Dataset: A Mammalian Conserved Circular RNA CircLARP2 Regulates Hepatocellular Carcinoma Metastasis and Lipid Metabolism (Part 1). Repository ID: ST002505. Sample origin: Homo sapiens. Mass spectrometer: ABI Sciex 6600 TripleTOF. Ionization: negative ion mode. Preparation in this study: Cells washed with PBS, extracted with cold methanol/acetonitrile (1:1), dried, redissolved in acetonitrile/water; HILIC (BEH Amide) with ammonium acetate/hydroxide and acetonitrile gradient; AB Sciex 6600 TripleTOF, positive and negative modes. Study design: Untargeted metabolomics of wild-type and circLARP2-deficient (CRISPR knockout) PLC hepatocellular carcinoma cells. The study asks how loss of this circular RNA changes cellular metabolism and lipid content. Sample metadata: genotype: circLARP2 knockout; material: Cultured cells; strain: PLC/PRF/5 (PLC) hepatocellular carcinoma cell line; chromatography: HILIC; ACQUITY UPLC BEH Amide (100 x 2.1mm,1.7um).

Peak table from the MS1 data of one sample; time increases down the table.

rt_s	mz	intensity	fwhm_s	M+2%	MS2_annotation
293	180.067	1.4e5	5	-
293	434.946	1.2e5	4	20
293	214.049	9.4e4	4	9
293	218.022	6.8e4	4	-
293	630.901	3.7e4	4	-
293	495.978	2.6e4	3	-
293	398.005	2.2e4	3	-
293	632.901	1.5e4	4	17
293	271.106	1.3e4	3	-
293	826.854	1.3e4	3	-
293	335.098	1.1e4	4	-
293	116.071	1.6e5	5	-
293	238.993	1.5e5	4	8
293	180.065	1.5e5	7	-
293	300.024	5.3e4	5	8
293	614.927	3.1e4	3	31
293	394.026	2.9e4	3	-
293	296.051	2.7e4	3	-
293	492.003	2.1e4	3	32
293	712.903	2.0e4	3	48
293	480.001	1.7e4	4	23
293	574.009	1.3e4	3	-
293	810.882	1.1e4	4	-
293	163.041	1.0e4	5	-
294	418.972	1.1e5	4	-
294	598.953	4.4e4	3	-
294	262.071	4.3e4	5	-
294	516.950	4.2e4	5	-
294	696.932	2.9e4	3	-
294	476.030	2.6e4	4	15
294	255.131	2.2e4	4	-
294	794.907	1.4e4	3	-
294	577.981	1.3e4	3	-
294	179.054	1.2e4	5	-
294	659.985	1.2e4	3	-
295	320.996	2.7e5	4	-
295	198.075	2.5e5	5	1
295	500.975	6.3e4	3	17
295	680.958	4.0e4	3	-
295	382.026	4.0e4	5	10
295	460.057	3.7e4	3	-
295	378.050	3.7e4	5	-
295	202.047	2.2e4	7	-
295	322.997	2.0e4	4	-
295	640.041	1.8e4	3	-
295	778.933	1.7e4	3	-
295	562.008	1.3e4	4	-
295	682.953	1.1e4	3	-
295	644.011	1.1e4	3	-
295	402.999	2.0e5	4	10
295	582.980	7.9e4	4	16
295	664.984	6.7e4	3	-
295	280.077	5.8e4	5	-
295	542.061	2.9e4	3	-
295	464.030	2.6e4	5	11
295	546.036	2.2e4	4	-
295	844.965	1.9e4	3	-
295	722.032	1.4e4	3	-
295	666.983	1.3e4	3	-
295	804.045	1.2e4	5	-
295	926.967	1.1e4	3	-
296	362.080	1.1e5	5	-
296	444.083	8.2e4	5	4
296	746.987	5.5e4	4	18
296	262.068	4.5e4	7	-
296	284.051	4.3e4	5	-
296	448.055	4.0e4	5	4
296	366.054	4.0e4	5	-
296	828.988	3.2e4	3	18
296	624.063	2.5e4	4	-
296	706.071	2.0e4	4	-
296	910.986	1.8e4	5	24
296	486.005	1.6e4	4	-
296	788.068	1.5e4	4	-
296	710.037	1.0e4	4	-
297	567.006	1.6e5	5	10
297	731.013	1.2e5	5	13
297	530.060	3.1e4	5	-
297	910.994	2.0e4	5	21
297	612.066	1.9e4	4	-
297	993.001	1.7e4	4	-
297	628.032	1.4e4	5	-
297	486.999	1.2e4	6	-
297	649.008	1.6e5	5	11
297	608.091	3.6e4	5	-
297	690.095	2.8e4	5	7
297	977.022	2.7e4	7	-
297	772.102	1.8e4	7	-
297	694.065	1.6e4	4	-
298	181.071	8.2e4	11	-	C6H14O6 [M-H]-
298	895.016	4.5e4	6	16
298	1059.031	1.9e4	7	23
298	854.103	1.4e4	6	-
298	1141.019	1.2e4	3	23
298	776.068	9.8e3	7	-
299	813.018	6.1e4	6	16
299	179.057	1.6e4	14	-
300	141.016	2.2e6	33	-
300	124.006	1.0e4	7	-
301	143.020	1.8e4	21	-
302	140.580	1.1e4	9	-
303	799.045	2.7e4	5	-
303	389.030	4.6e4	7	-
303	1067.019	1.1e4	11	-
304	961.552	1.0e4	5	-
305	304.067	1.1e4	7	-
305	196.058	7.0e4	5	-
305	688.078	5.9e4	5	-
305	524.069	5.5e4	5	-
305	606.078	5.3e4	5	-
305	114.056	1.8e4	5	-
306	442.064	7.1e4	5	-
306	360.062	6.1e4	5	-
306	770.082	4.9e4	5	-
306	934.089	2.6e4	5	-
306	1016.092	1.7e4	5	-
306	656.995	1.5e4	11	-
306	1098.086	1.1e4	5	-
306	1166.047	2.0e4	8	-
308	1045.061	1.4e4	8	-
309	210.036	2.3e5	5	-
309	128.035	1.3e5	4	-
309	538.051	1.1e5	3	4
309	374.043	1.0e5	5	3
309	620.052	9.4e4	3	-
309	702.061	9.2e4	3	-
309	784.058	7.2e4	3	-
309	292.041	5.1e4	4	-
309	478.029	4.8e4	3	-
309	866.068	4.3e4	3	12
309	642.036	3.6e4	3	-
309	396.025	3.6e4	6	-
309	948.058	3.2e4	3	11
309	1030.076	2.4e4	3	-
309	703.056	1.9e4	4	-
309	970.047	1.5e4	4	-
310	210.038	2.3e5	5	-
310	456.047	1.2e5	4	-
310	560.033	4.1e4	4	5
310	724.040	3.2e4	3	-
310	806.043	2.1e4	5	-
310	888.049	2.0e4	4	-
310	1112.080	1.7e4	3	17
310	1194.074	1.1e4	3	-
312	223.020	1.1e6	28	-
312	920.050	2.8e4	13	-
312	304.071	1.2e4	28	-
312	552.035	2.6e5	22	-
312	718.048	1.1e4	23	-
313	305.022	3.3e6	27	-
313	879.043	4.8e5	19	-
313	961.047	3.1e5	19	-
313	1043.050	2.2e5	18	-
313	1125.051	1.3e5	13	9
313	471.032	4.6e4	24	-
313	1067.013	3.0e4	17	-
313	963.053	2.2e4	19	-
313	143.022	1.5e4	10	-
313	920.554	1.4e4	10	-
313	1003.051	1.3e4	13	-
314	985.009	3.9e4	17	-
314	821.005	3.0e4	6	-
314	1149.004	2.0e4	3	13
314	903.006	4.6e4	17	-
314	1085.062	1.2e4	9	-
314	385.814	1.1e4	22	-
314	838.046	1.1e4	5	-
314	1167.055	1.0e4	14	-
315	387.025	2.9e6	26	2
315	551.031	2.1e6	22	-
315	469.028	2.1e6	23	-
315	633.034	2.0e6	21	3
315	715.038	1.7e6	19	4
315	797.041	7.6e5	20	5
315	1125.057	1.3e5	5	-
316	962.054	7.6e4	19	-
316	553.036	5.8e4	12	-
316	1002.551	2.0e4	10	-
316	880.048	1.0e5	20	6
316	1002.052	3.9e4	15	-
316	1084.556	2.0e4	17	-
316	1043.551	1.9e4	12	-
316	1125.559	1.8e4	14	-
316	920.543	1.8e4	11	-
316	961.549	1.7e4	14	-
317	1084.053	3.3e4	14	-
317	1166.056	2.7e4	8	-
317	306.026	2.1e5	28	-
317	224.023	6.7e4	30	-
317	1166.559	1.6e4	14	-
319	143.020	1.7e4	10	-
320	142.020	8.9e4	33	-
320	822.004	9.7e3	11	-
321	60.019	1.3e4	6	-
321	492.987	1.1e4	6	-
323	1149.015	1.9e4	12	-
323	904.007	1.2e4	12	-
323	821.002	3.9e4	10	-
323	649.010	1.1e4	11	-
324	739.002	3.6e4	17	-
